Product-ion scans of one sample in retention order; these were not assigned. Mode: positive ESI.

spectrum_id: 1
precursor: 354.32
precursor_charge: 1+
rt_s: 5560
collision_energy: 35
mass_to_charge: [110.88, 128.90, 266.94, 295.21, 313.24, 320.95, 331.03, 336.15]
h: [277, 278, 143, 710, 9999, 114, 3813, 1112]

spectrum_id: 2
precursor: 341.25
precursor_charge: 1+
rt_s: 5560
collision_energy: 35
mass_to_charge: [106.97, 121.00, 122.94, 130.88, 135.06, 142.94, 148.90, 156.91, 158.89, 168.86, 173.03, 183.13, 186.87, 196.95, 209.09, 210.75, 247.13, 295.22, 299.35, 305.22, 313.24, 323.21]
h: [241, 483, 167, 211, 390, 276, 231, 242, 483, 454, 651, 196, 165, 237, 234, 346, 699, 262, 457, 744, 244, 9999]

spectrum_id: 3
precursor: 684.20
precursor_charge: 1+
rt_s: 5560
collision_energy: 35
mass_to_charge: [206.99, 220.95, 250.96, 267.04, 281.14, 325.07, 341.08, 355.14, 358.05, 358.74, 373.20, 429.03, 468.43, 492.24, 511.51, 625.49, 637.66, 642.23, 643.09, 665.46, 666.50, 675.39]
h: [430, 373, 237, 223, 379, 636, 7973, 1345, 370, 400, 296, 9999, 223, 293, 206, 254, 212, 238, 358, 208, 917, 381]

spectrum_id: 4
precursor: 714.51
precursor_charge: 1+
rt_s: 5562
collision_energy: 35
mass_to_charge: [269.29, 486.61, 503.41, 573.42, 596.10, 696.10, 697.71]
h: [108, 111, 190, 9999, 123, 680, 237]

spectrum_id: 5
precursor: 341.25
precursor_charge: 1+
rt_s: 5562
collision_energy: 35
mass_to_charge: [106.86, 109.01, 120.96, 123.06, 135.04, 143.05, 149.07, 156.99, 159.11, 163.14, 169.09, 173.02, 183.21, 187.03, 245.28, 247.13, 283.18, 295.13, 299.33, 305.17, 323.32, 325.02]
h: [345, 178, 507, 206, 436, 304, 170, 238, 391, 204, 327, 706, 338, 222, 231, 433, 225, 182, 444, 802, 9999, 363]

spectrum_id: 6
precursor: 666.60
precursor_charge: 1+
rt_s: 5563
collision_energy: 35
mass_to_charge: [292.49, 315.66, 330.40, 429.28, 439.34, 513.45, 515.95, 533.20, 535.60, 545.35, 549.17, 564.60, 565.47, 591.39, 607.53, 609.31, 624.32, 626.27, 631.73, 632.34, 649.28, 651.69]
h: [1846, 1300, 1767, 3564, 2438, 2193, 2666, 1527, 1539, 3647, 2396, 1378, 2197, 1335, 2912, 2746, 2199, 1936, 1257, 2339, 9999, 1769]

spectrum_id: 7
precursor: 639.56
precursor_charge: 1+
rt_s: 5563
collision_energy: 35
mass_to_charge: [201.07, 235.08, 277.22, 369.20, 371.44, 372.44, 377.40, 386.52, 387.27, 389.35, 393.37, 406.62, 431.26, 465.47, 491.60, 505.23, 580.32, 603.23, 607.81, 611.43, 621.47, 622.19]
h: [699, 1304, 871, 2208, 723, 814, 600, 835, 3791, 9999, 682, 2802, 651, 740, 1044, 1515, 701, 1206, 983, 1377, 6201, 904]

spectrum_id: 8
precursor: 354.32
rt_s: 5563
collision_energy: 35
mass_to_charge: [110.90, 128.97, 295.19, 313.15, 318.24, 330.96, 336.19, 337.16]
h: [132, 122, 736, 9999, 107, 3982, 964, 165]

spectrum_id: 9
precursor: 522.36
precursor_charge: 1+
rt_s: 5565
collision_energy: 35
mass_to_charge: [184.05, 270.48, 293.37, 298.27, 308.26, 311.74, 363.25, 462.10, 465.31, 504.40, 505.40]
h: [9999, 228, 105, 134, 165, 138, 107, 242, 127, 6010, 314]

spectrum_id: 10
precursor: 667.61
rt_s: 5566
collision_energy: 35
mass_to_charge: [213.07, 293.66, 312.14, 337.42, 407.24, 439.33, 467.77, 505.35, 519.15, 535.36, 537.24, 563.47, 569.49, 579.42, 586.70, 593.45, 607.67, 622.24, 628.51, 631.44, 649.30, 650.47]
h: [1887, 1835, 1594, 2934, 1764, 2859, 1871, 4201, 3667, 2243, 1728, 3313, 2065, 2861, 3220, 2337, 1975, 1916, 1660, 2617, 9999, 2480]

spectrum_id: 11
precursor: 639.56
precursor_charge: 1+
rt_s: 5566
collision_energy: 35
mass_to_charge: [247.09, 316.90, 369.32, 371.35, 383.37, 387.21, 389.25, 395.16, 406.86, 425.40, 431.34, 471.43, 475.36, 505.12, 524.33, 579.38, 593.84, 598.33, 603.36, 609.16, 611.44, 621.33]
h: [848, 663, 2746, 1212, 523, 2406, 9999, 664, 4284, 874, 1171, 889, 636, 721, 552, 677, 1191, 543, 536, 1409, 2505, 6469]

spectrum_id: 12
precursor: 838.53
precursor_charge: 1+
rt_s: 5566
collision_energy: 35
mass_to_charge: [294.87, 313.38, 362.46, 408.52, 427.73, 436.20, 506.13, 525.78, 609.66, 624.36, 627.21, 662.38, 697.68, 711.53, 717.75, 745.75, 767.26, 771.02, 796.19, 802.59, 820.10, 821.19]
h: [4209, 3818, 3811, 4738, 9999, 2549, 1277, 4008, 3142, 7304, 2192, 2401, 6454, 2186, 3308, 4382, 3291, 5478, 4013, 3159, 9774, 1114]

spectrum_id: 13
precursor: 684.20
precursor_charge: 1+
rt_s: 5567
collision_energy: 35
mass_to_charge: [207.15, 221.09, 266.95, 280.88, 295.17, 325.00, 341.05, 355.07, 358.40, 359.01, 380.44, 429.01, 444.90, 489.09, 513.66, 517.46, 610.39, 625.21, 634.72, 648.64, 665.76, 666.80]
h: [280, 421, 623, 508, 175, 648, 5629, 1831, 184, 244, 204, 9999, 310, 159, 163, 261, 142, 183, 162, 287, 349, 251]

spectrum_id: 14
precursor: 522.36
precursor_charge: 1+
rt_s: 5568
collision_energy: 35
mass_to_charge: [157.07, 179.14, 184.06, 267.01, 296.46, 423.34, 455.02, 473.31, 504.36, 505.24]
h: [116, 103, 9999, 157, 189, 146, 174, 146, 6420, 229]

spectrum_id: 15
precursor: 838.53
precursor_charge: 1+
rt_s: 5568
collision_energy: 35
mass_to_charge: [354.35, 363.52, 440.40, 477.26, 497.48, 511.32, 564.08, 567.55, 608.26, 626.91, 641.13, 659.61, 660.26, 704.38, 748.61, 758.59, 792.41, 801.69, 803.20, 804.89, 820.68]
h: [1282, 3047, 3540, 989, 4790, 1183, 1969, 2846, 1282, 4445, 2854, 1085, 1675, 9999, 1576, 3571, 803, 1771, 2262, 1869, 3737]

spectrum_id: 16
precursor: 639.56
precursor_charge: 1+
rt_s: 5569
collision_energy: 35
mass_to_charge: [205.05, 218.84, 282.34, 285.67, 369.28, 371.32, 387.27, 389.26, 406.74, 407.46, 429.97, 467.40, 491.17, 568.87, 580.31, 592.69, 594.20, 601.01, 603.15, 611.52, 621.44, 622.29]
h: [1305, 1209, 810, 929, 2145, 2041, 1087, 9599, 6630, 825, 1649, 869, 848, 1149, 1623, 760, 961, 946, 936, 2315, 9999, 953]

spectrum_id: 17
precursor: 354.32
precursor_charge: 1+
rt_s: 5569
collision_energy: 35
mass_to_charge: [129.01, 295.18, 313.21, 331.02, 336.20, 337.28, 354.25]
h: [156, 761, 9999, 3713, 1077, 314, 175]

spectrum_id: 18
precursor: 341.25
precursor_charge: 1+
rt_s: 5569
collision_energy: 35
mass_to_charge: [107.02, 109.10, 120.93, 130.95, 135.06, 142.90, 157.06, 158.94, 169.07, 172.93, 182.90, 187.06, 211.00, 245.27, 247.20, 283.02, 287.33, 295.19, 296.69, 299.17, 305.22, 323.22]
h: [258, 230, 397, 236, 593, 449, 215, 370, 306, 1008, 274, 281, 213, 211, 442, 305, 218, 507, 188, 180, 760, 9999]

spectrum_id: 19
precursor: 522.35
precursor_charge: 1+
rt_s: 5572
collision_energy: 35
mass_to_charge: [183.96, 296.30, 298.24, 437.49, 442.63, 451.23, 462.26, 471.16, 473.17, 476.64, 504.35, 505.23, 506.16]
h: [9999, 133, 180, 145, 101, 113, 187, 116, 149, 219, 6552, 648, 135]

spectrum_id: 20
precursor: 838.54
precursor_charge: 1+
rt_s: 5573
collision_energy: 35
mass_to_charge: [302.76, 338.07, 347.25, 361.20, 419.28, 432.93, 441.30, 445.54, 509.58, 542.03, 603.93, 627.93, 658.33, 664.66, 704.81, 735.36, 750.38, 777.85, 789.13, 796.43, 819.48, 820.28]
h: [958, 958, 1039, 957, 2810, 1360, 1598, 1595, 1438, 3044, 1199, 1920, 1359, 1770, 3208, 3361, 1929, 1944, 1196, 1598, 3750, 9999]

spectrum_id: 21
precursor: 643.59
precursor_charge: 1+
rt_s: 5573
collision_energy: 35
mass_to_charge: [256.35, 308.60, 322.04, 337.27, 385.08, 410.85, 412.22, 431.33, 441.27, 455.29, 459.31, 517.49, 521.67, 525.12, 577.36, 586.56, 591.37, 594.84, 598.69, 600.59, 627.19, 628.03]
h: [2578, 2680, 3396, 3300, 3283, 2372, 2368, 6215, 2590, 5473, 9999, 2829, 3508, 2164, 5141, 4526, 5668, 6103, 6987, 6576, 7079, 2788]

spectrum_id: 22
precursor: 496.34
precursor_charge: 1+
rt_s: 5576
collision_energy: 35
mass_to_charge: [183.92, 440.35, 478.35]
h: [3701, 174, 9999]

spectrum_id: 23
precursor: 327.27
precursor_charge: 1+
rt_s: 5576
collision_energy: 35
mass_to_charge: [96.85, 110.87, 123.07, 129.94, 143.05, 144.00, 154.94, 155.85, 158.06, 169.90, 200.04, 212.84, 213.98, 227.03, 228.12, 248.84, 249.64, 250.26, 282.21, 292.24, 297.04, 310.22]
h: [242, 257, 252, 279, 277, 134, 162, 290, 184, 131, 131, 366, 440, 138, 543, 238, 199, 442, 900, 474, 190, 9999]

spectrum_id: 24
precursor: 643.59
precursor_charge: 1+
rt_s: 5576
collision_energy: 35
mass_to_charge: [324.50, 333.16, 334.34, 335.40, 337.35, 349.21, 362.12, 409.11, 463.36, 509.42, 534.87, 545.44, 563.45, 580.18, 582.33, 583.76, 585.42, 590.32, 607.27, 608.58, 625.27, 626.53]
h: [1313, 1305, 1669, 9999, 3757, 3549, 2551, 1432, 1775, 2082, 1822, 8051, 1867, 1340, 1516, 2715, 2544, 1819, 1948, 2193, 8573, 2158]

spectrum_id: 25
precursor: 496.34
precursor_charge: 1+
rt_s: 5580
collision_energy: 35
mass_to_charge: [184.06, 440.21, 478.43]
h: [4209, 300, 9999]

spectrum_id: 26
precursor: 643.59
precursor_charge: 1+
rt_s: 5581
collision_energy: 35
mass_to_charge: [249.95, 269.26, 292.93, 308.46, 325.43, 333.38, 335.45, 336.31, 374.11, 379.25, 386.69, 418.67, 421.33, 472.83, 522.23, 558.45, 567.33, 575.74, 586.42, 597.53, 625.45, 626.63]
h: [2051, 2739, 2634, 2264, 3457, 3261, 6591, 9999, 1727, 2497, 1953, 2152, 2219, 2378, 1632, 2270, 1620, 3650, 2722, 3818, 7587, 2793]

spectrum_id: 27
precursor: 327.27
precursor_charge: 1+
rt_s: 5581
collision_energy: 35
mass_to_charge: [97.03, 110.91, 128.94, 129.96, 140.89, 142.86, 143.87, 156.04, 157.00, 168.86, 170.04, 198.41, 213.14, 214.13, 226.91, 228.02, 249.27, 250.23, 279.18, 282.31, 292.19, 310.24]
h: [336, 209, 241, 206, 186, 236, 387, 180, 148, 168, 215, 147, 329, 558, 197, 274, 185, 616, 189, 764, 573, 9999]

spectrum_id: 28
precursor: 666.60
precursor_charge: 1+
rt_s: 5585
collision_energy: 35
mass_to_charge: [295.40, 310.86, 367.22, 397.26, 405.21, 444.21, 445.36, 446.37, 496.46, 520.21, 530.96, 556.98, 563.14, 566.31, 586.12, 607.47, 608.46, 609.19, 630.31, 642.94, 648.45, 649.28]
h: [1251, 3484, 1600, 1721, 2700, 3645, 3361, 1452, 1950, 1349, 2055, 1404, 2619, 1932, 1504, 2898, 2347, 3659, 1700, 3025, 9999, 3488]

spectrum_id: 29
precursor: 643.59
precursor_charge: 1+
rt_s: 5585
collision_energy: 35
mass_to_charge: [293.25, 303.51, 308.38, 315.17, 331.09, 335.42, 336.43, 355.12, 366.37, 391.07, 407.34, 449.40, 538.06, 544.44, 553.67, 568.50, 599.56, 601.07, 608.87, 620.11, 625.69, 643.65]
h: [1704, 1319, 1772, 688, 763, 9999, 5380, 1262, 705, 656, 727, 729, 648, 1000, 1106, 1312, 1188, 1218, 877, 1045, 7406, 1118]

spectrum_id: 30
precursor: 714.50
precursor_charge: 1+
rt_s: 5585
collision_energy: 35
mass_to_charge: [247.10, 301.00, 573.40, 574.02, 647.24, 680.48, 695.71, 696.50, 698.25]
h: [102, 108, 9999, 158, 290, 112, 129, 520, 112]

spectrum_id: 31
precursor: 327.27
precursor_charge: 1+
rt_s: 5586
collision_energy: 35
mass_to_charge: [96.85, 110.92, 111.91, 128.93, 136.97, 142.90, 143.91, 155.88, 156.96, 198.08, 212.90, 214.05, 227.13, 228.12, 249.16, 250.13, 268.22, 282.07, 292.36, 297.25, 300.24, 310.20]
h: [245, 173, 181, 298, 186, 287, 198, 183, 154, 131, 169, 604, 188, 476, 298, 626, 159, 739, 335, 283, 182, 9999]

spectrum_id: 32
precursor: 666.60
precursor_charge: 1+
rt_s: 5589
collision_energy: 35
mass_to_charge: [219.05, 266.62, 355.26, 385.10, 395.29, 417.33, 428.59, 429.28, 439.63, 449.03, 469.37, 515.46, 535.96, 549.42, 593.73, 603.20, 607.44, 626.25, 631.28, 635.12, 649.35, 650.32]
h: [2263, 1661, 3078, 1564, 1659, 2658, 3459, 3816, 1709, 1612, 2420, 2214, 3906, 2219, 3711, 2412, 2411, 1942, 3703, 2368, 9999, 2661]

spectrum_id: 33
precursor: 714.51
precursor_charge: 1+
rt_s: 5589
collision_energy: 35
mass_to_charge: [225.23, 416.59, 418.34, 458.39, 527.51, 573.51, 667.91, 695.74, 696.42, 698.82]
h: [120, 103, 144, 107, 125, 9999, 127, 376, 418, 284]

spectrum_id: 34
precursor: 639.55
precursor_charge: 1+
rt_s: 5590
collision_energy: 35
mass_to_charge: [334.35, 335.20, 369.30, 371.38, 379.39, 387.10, 389.33, 390.47, 393.38, 404.95, 406.74, 432.01, 480.97, 537.95, 565.14, 572.35, 581.36, 593.61, 604.71, 611.34, 621.31, 622.48]
h: [745, 1870, 1853, 2815, 890, 5400, 6923, 1203, 1297, 1228, 6923, 1208, 1075, 835, 891, 1025, 730, 984, 1432, 3435, 9999, 758]

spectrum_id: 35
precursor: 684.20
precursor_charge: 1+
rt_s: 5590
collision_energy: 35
mass_to_charge: [221.01, 242.90, 250.88, 266.99, 281.01, 322.10, 325.03, 338.66, 341.08, 343.41, 355.06, 358.27, 371.32, 429.03, 444.79, 557.19, 608.96, 648.45, 652.89, 665.59, 666.48, 667.12]
h: [289, 127, 252, 342, 372, 140, 774, 120, 4624, 198, 1487, 232, 159, 9999, 365, 173, 146, 146, 148, 490, 190, 260]

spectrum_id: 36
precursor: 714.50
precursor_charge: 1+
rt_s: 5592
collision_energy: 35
mass_to_charge: [459.43, 573.47, 665.36, 696.32, 714.55]
h: [206, 9999, 155, 373, 106]

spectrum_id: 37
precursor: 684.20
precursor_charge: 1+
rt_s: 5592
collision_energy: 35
mass_to_charge: [211.05, 220.91, 251.10, 253.15, 255.20, 266.81, 324.90, 341.06, 355.06, 358.58, 401.12, 428.98, 489.12, 526.37, 555.94, 559.81, 617.20, 625.67, 638.80, 648.93, 665.13, 665.87]
h: [162, 293, 161, 179, 162, 326, 737, 5414, 1305, 395, 189, 9999, 205, 164, 203, 166, 160, 565, 227, 170, 348, 517]

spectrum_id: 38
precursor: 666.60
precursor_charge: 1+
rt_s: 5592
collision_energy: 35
mass_to_charge: [220.02, 243.62, 255.15, 273.42, 341.30, 358.89, 370.86, 423.28, 427.28, 429.15, 469.31, 531.18, 551.47, 553.76, 558.01, 561.46, 582.58, 625.30, 631.20, 635.49, 649.37, 650.27]
h: [2262, 2014, 2046, 2612, 1766, 1376, 1775, 1330, 2265, 4853, 1843, 1377, 2013, 3222, 1404, 1374, 1875, 2741, 3962, 1621, 9999, 7900]

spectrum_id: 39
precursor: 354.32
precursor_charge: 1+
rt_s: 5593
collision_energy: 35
mass_to_charge: [110.91, 128.94, 266.92, 285.00, 295.24, 313.23, 331.00, 336.26]
h: [152, 195, 121, 110, 660, 9999, 3984, 948]

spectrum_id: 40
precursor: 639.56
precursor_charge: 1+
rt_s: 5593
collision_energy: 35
mass_to_charge: [187.12, 190.96, 233.06, 244.89, 249.32, 253.28, 327.30, 333.33, 369.27, 371.37, 387.21, 389.36, 404.92, 406.86, 430.05, 551.17, 565.30, 582.85, 607.52, 611.58, 621.45, 622.24]
h: [926, 655, 1754, 752, 900, 1258, 970, 740, 795, 1676, 1074, 9062, 986, 3740, 790, 925, 1061, 891, 1122, 2351, 9999, 704]

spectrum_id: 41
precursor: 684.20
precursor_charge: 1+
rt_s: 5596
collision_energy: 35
mass_to_charge: [221.16, 250.97, 267.02, 281.28, 284.83, 295.79, 321.38, 325.05, 341.06, 355.16, 358.30, 358.94, 405.05, 429.03, 435.16, 445.30, 563.06, 575.36, 609.28, 625.60, 665.56, 666.55]
h: [273, 253, 465, 156, 138, 159, 132, 521, 5214, 1854, 792, 229, 172, 9999, 155, 399, 164, 182, 142, 239, 395, 306]

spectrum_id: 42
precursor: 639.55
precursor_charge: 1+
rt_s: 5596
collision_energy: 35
mass_to_charge: [220.79, 253.23, 330.28, 333.41, 359.29, 371.20, 379.45, 385.31, 387.07, 389.15, 401.33, 406.13, 406.99, 462.88, 467.89, 527.50, 535.18, 540.52, 565.27, 611.65, 621.50, 639.77]
h: [1122, 1282, 908, 906, 804, 4616, 964, 891, 4174, 9999, 878, 1880, 5991, 1263, 1427, 1038, 1000, 839, 1163, 2490, 9281, 855]

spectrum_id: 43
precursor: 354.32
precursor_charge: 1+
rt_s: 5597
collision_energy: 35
mass_to_charge: [110.96, 129.06, 266.90, 295.13, 313.14, 330.96, 336.19, 337.12, 354.40]
h: [173, 120, 199, 705, 9999, 3879, 1355, 299, 113]

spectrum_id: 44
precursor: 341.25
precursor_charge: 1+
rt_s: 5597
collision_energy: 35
mass_to_charge: [107.02, 108.92, 121.07, 135.02, 142.94, 151.08, 156.98, 158.86, 165.06, 169.01, 172.95, 182.90, 211.08, 244.98, 247.31, 251.03, 281.30, 295.18, 299.27, 305.20, 323.23, 324.98]
h: [338, 491, 382, 462, 320, 223, 219, 388, 208, 303, 743, 233, 239, 196, 547, 224, 205, 333, 282, 579, 9999, 279]

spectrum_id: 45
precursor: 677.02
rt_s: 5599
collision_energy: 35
mass_to_charge: [203.09, 310.02, 324.98, 341.23, 373.23, 380.57, 419.42, 439.34, 501.45, 519.26, 522.10, 585.32, 586.58, 591.24, 615.33, 626.83, 627.71, 640.79, 657.17, 658.37, 659.39, 667.37]
h: [2340, 2484, 3017, 2837, 1860, 2614, 2558, 2661, 2080, 9374, 3525, 1804, 2929, 3562, 4079, 1771, 2712, 6166, 2492, 9999, 6425, 1896]

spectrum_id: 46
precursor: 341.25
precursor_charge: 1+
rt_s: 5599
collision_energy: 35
mass_to_charge: [108.97, 121.00, 135.11, 142.95, 149.05, 151.08, 158.97, 168.92, 173.06, 186.98, 191.15, 205.05, 210.96, 245.05, 247.32, 283.13, 295.22, 299.30, 305.24, 313.10, 323.28, 324.93]
h: [266, 470, 231, 419, 229, 310, 339, 259, 758, 293, 226, 219, 253, 300, 556, 348, 515, 412, 406, 240, 9999, 674]

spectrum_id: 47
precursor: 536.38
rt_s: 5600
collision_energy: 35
mass_to_charge: [206.58, 212.86, 276.85, 283.33, 284.38, 286.37, 295.10, 304.45, 308.37, 324.64, 357.24, 402.95, 467.88, 468.97, 483.47, 487.25, 491.41, 493.04, 505.35, 508.29, 518.26, 519.30]
h: [1433, 1004, 1499, 1421, 2693, 1520, 1642, 1420, 1246, 1143, 3286, 1891, 1107, 1086, 1817, 1213, 1072, 1003, 1261, 1146, 9999, 5278]

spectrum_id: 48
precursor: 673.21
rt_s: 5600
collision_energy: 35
mass_to_charge: [237.01, 338.84, 345.88, 365.68, 405.40, 427.14, 459.65, 475.31, 484.54, 543.14, 547.09, 598.98, 601.23, 605.16, 613.29, 619.77, 627.24, 636.29, 637.33, 654.34, 655.30, 658.23]
h: [1800, 1783, 2014, 3857, 2536, 2018, 1793, 2064, 2187, 3225, 2158, 1891, 2656, 2583, 1764, 1827, 2903, 2634, 2956, 9999, 6479, 3066]

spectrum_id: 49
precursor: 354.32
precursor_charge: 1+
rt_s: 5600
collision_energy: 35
mass_to_charge: [267.14, 294.25, 295.10, 313.16, 330.97, 336.23, 337.18, 354.14]
h: [172, 138, 736, 9999, 3960, 856, 193, 135]

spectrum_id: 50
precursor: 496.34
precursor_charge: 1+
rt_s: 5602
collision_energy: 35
mass_to_charge: [183.99, 368.63, 440.04, 478.35]
h: [3676, 133, 266, 9999]

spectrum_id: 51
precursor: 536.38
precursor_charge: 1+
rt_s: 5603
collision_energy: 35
mass_to_charge: [236.36, 270.13, 276.29, 284.15, 285.82, 296.26, 312.88, 403.98, 413.03, 436.87, 449.45, 472.16, 473.53, 474.37, 476.57, 490.83, 491.55, 493.69, 501.23, 517.67, 518.37, 536.77]
h: [2052, 2038, 1958, 1471, 2196, 2372, 2610, 1321, 1802, 1876, 1720, 2485, 3178, 3108, 3183, 4055, 3589, 1389, 1966, 7558, 9999, 3581]

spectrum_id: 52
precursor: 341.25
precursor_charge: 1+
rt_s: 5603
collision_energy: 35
mass_to_charge: [109.13, 120.85, 130.99, 135.03, 142.98, 146.96, 157.07, 158.94, 169.00, 173.05, 175.17, 179.04, 183.05, 186.98, 245.23, 247.14, 295.27, 299.16, 305.16, 323.23, 324.13, 325.05]
h: [173, 260, 199, 374, 561, 168, 292, 369, 361, 873, 258, 159, 257, 175, 196, 310, 465, 277, 455, 9999, 168, 434]

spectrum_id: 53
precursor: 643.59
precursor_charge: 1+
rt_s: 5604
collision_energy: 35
mass_to_charge: [275.24, 281.23, 309.25, 335.21, 336.43, 337.47, 352.96, 403.30, 410.84, 415.35, 512.29, 513.33, 514.32, 515.31, 523.10, 529.20, 531.46, 563.30, 591.50, 595.12, 613.21, 626.18]
h: [4751, 3559, 4978, 3574, 9999, 3195, 3130, 3557, 3303, 4624, 3142, 3454, 3095, 5693, 6142, 3715, 9247, 4260, 6835, 4282, 5248, 6015]

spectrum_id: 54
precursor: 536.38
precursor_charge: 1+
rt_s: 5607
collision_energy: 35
mass_to_charge: [163.31, 206.93, 234.90, 259.09, 284.40, 285.21, 297.47, 329.06, 339.45, 357.24, 367.42, 448.25, 450.44, 457.32, 464.42, 490.42, 501.09, 504.96, 506.28, 517.84, 518.48, 521.00]
h: [4413, 3047, 4171, 5868, 4142, 7489, 3397, 3297, 9999, 5142, 3931, 6778, 4034, 4671, 3489, 6926, 4336, 5968, 4134, 7473, 7147, 3763]

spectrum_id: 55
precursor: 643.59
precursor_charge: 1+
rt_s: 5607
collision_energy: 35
mass_to_charge: [280.94, 298.68, 311.37, 335.49, 336.45, 337.39, 339.36, 385.22, 393.26, 400.42, 477.54, 511.33, 548.54, 558.37, 562.40, 584.13, 585.43, 597.43, 601.87, 609.05, 612.62, 625.30]
h: [810, 916, 1678, 9999, 3899, 1444, 1705, 1816, 914, 1867, 906, 1280, 1001, 1363, 1568, 958, 962, 1666, 1130, 853, 1466, 6132]

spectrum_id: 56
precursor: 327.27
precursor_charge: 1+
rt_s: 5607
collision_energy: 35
mass_to_charge: [94.70, 96.90, 110.87, 111.93, 123.06, 128.94, 129.80, 142.91, 154.90, 155.97, 212.99, 214.12, 228.07, 239.99, 242.10, 250.17, 268.23, 279.08, 282.29, 292.20, 297.13, 310.22]
h: [157, 144, 245, 142, 134, 364, 143, 207, 213, 132, 165, 430, 522, 233, 119, 676, 174, 173, 848, 362, 272, 9999]

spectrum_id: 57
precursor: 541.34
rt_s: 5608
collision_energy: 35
mass_to_charge: [185.05, 255.19, 259.03, 278.98, 333.07, 379.28, 431.45, 449.43, 465.24, 467.64, 469.13, 480.50, 481.43, 491.33, 495.13, 499.91, 505.31, 507.17, 509.20, 522.80, 523.45, 524.35]
h: [5976, 1499, 1755, 1506, 1462, 7641, 1647, 1251, 1280, 1282, 1461, 2812, 2136, 2182, 2301, 1731, 2151, 1938, 2114, 2900, 9999, 3296]

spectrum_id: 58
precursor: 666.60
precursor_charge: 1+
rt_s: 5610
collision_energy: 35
mass_to_charge: [249.00, 287.09, 310.52, 320.13, 337.10, 365.33, 448.72, 553.18, 560.36, 580.80, 599.32, 606.89, 607.53, 609.29, 610.28, 625.19, 631.04, 638.34, 647.41, 648.28, 648.90, 650.13]
h: [2622, 2558, 3130, 4521, 4682, 3662, 3227, 2391, 2311, 3423, 6205, 3647, 2558, 5790, 9999, 2785, 3198, 3762, 2389, 8871, 5327, 7221]

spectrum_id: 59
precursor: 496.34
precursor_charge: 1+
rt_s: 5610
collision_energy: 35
mass_to_charge: [184.06, 419.33, 440.01, 465.79, 478.33]
h: [3999, 109, 159, 136, 9999]

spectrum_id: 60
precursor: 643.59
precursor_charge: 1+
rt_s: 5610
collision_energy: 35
mass_to_charge: [233.32, 285.09, 295.17, 305.43, 308.56, 329.32, 335.43, 445.10, 483.03, 527.62, 541.40, 555.30, 565.65, 583.48, 589.06, 601.27, 607.37, 608.23, 609.24, 612.19, 625.24, 626.47]
h: [1371, 1774, 1288, 1329, 2710, 1573, 9052, 3454, 1534, 1666, 1492, 1332, 1450, 3745, 1587, 1306, 1390, 1691, 2859, 2418, 9999, 3830]

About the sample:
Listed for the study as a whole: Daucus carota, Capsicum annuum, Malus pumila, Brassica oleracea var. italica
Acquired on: LTQ-FT (Thermo Fisher Scientific)
Sample: tissue: fruit; organism: Cucurbita maxima; isolate: KDRI2022_SE62_KP014
Study: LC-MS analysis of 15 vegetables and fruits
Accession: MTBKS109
